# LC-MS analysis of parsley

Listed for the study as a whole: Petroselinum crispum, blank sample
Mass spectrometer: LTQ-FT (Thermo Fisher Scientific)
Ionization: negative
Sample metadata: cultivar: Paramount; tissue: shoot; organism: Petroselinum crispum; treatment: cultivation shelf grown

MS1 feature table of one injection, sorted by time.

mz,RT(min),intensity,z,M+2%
1187.312,36.87,9.4e4,1,23
379.161,36.87,8.9e4,1,-
947.246,36.87,7.6e4,1,14
1055.364,36.87,4.5e4,1,-
529.156,36.87,2.5e4,-,-
973.320,36.87,2.3e4,1,-
603.193,36.91,7.8e4,-,-
399.093,36.91,7.0e4,1,-
1019.305,36.91,3.2e4,1,-
841.371,36.91,2.7e4,1,-
457.193,36.94,9.8e4,1,-
497.224,36.94,6.5e4,1,-
933.362,36.98,2.6e4,1,-
461.203,37.01,1.1e5,1,-
815.298,37.01,9.6e4,1,9
779.240,37.01,4.1e4,1,-
707.183,37.01,3.5e4,-,-
524.199,37.01,2.5e4,1,-
507.200,37.04,3.7e4,1,-
873.303,37.08,4.3e4,1,-
435.187,37.08,3.8e4,1,-
577.214,37.08,3.4e4,1,-
587.126,37.08,2.9e4,1,-
897.397,37.08,2.7e4,1,-
807.293,37.11,3.0e4,1,-
579.230,37.15,3.8e4,1,-
519.172,37.15,2.6e4,-,-
509.213,37.15,2.1e4,-,-
735.272,37.15,2.1e4,1,-
885.360,37.19,5.0e4,1,-
433.208,37.19,4.6e4,1,-
835.325,37.19,4.6e4,1,-
690.946,37.19,2.8e4,-,-
981.383,37.19,2.7e4,1,-
552.761,37.19,2.2e4,-,-
909.361,37.22,9.9e4,1,-
437.122,37.22,5.6e4,1,40
447.140,37.22,3.8e4,-,-
531.112,37.22,3.4e4,-,-
447.160,37.22,2.6e4,1,-
1125.889,37.22,2.5e4,-,-
731.261,37.22,2.4e4,1,-
877.370,37.22,2.3e4,1,-
402.086,37.22,2.1e4,-,-
535.167,37.26,1.0e5,1,-
804.239,37.26,5.4e4,1,-
907.346,37.26,4.2e4,1,-
856.210,37.26,2.9e4,1,-
833.309,37.26,2.6e4,1,-
897.361,37.26,2.5e4,1,-
839.275,37.26,2.1e4,1,-
1348.941,37.26,2.1e4,-,-
907.309,37.30,3.3e4,1,20
614.194,37.30,3.0e4,-,-
721.292,37.30,2.4e4,-,-
269.103,37.30,2.3e4,-,-
845.087,37.30,2.1e4,-,-
757.256,37.34,8.0e4,1,-
967.404,37.34,4.1e4,1,-
519.245,37.34,3.7e4,1,-
552.787,37.34,2.5e4,-,-
861.303,37.37,1.1e5,1,-
427.182,37.37,5.0e4,1,-
690.965,37.37,2.7e4,-,-
661.293,37.37,2.5e4,1,-
377.182,37.37,2.2e4,-,-
756.254,37.40,8.3e4,-,-
687.196,37.40,5.3e4,1,-
845.346,37.40,4.0e4,1,-
539.235,37.40,2.9e4,-,-
797.346,37.40,2.4e4,1,-
911.303,37.40,2.4e4,-,-
787.303,37.44,5.7e4,1,-
517.156,37.44,3.4e4,1,-
801.246,37.44,3.3e4,1,-
741.261,37.44,2.3e4,-,-
509.151,37.47,6.3e4,1,-
680.202,37.47,5.5e4,1,-
613.235,37.47,5.0e4,-,-
335.135,37.50,8.1e4,1,-
1097.301,37.50,5.1e4,1,17
661.235,37.50,5.0e4,1,-
354.102,37.53,1.0e5,1,-
421.165,37.53,2.8e4,-,-
361.096,37.56,8.0e4,1,-
1050.258,37.56,6.2e4,1,19
799.210,37.56,4.3e4,1,-
818.328,37.56,3.1e4,1,-
799.361,37.56,3.1e4,1,-
463.219,37.59,6.2e4,1,-
879.333,37.59,5.0e4,1,-
872.338,37.59,4.3e4,1,19
1031.290,37.59,3.8e4,1,-
923.378,37.59,3.5e4,1,-
853.372,37.59,3.0e4,1,-
825.323,37.59,2.6e4,1,-
794.328,37.59,2.6e4,1,-
651.251,37.59,2.4e4,-,-
517.229,37.63,9.9e4,1,-
789.319,37.63,9.4e4,1,11
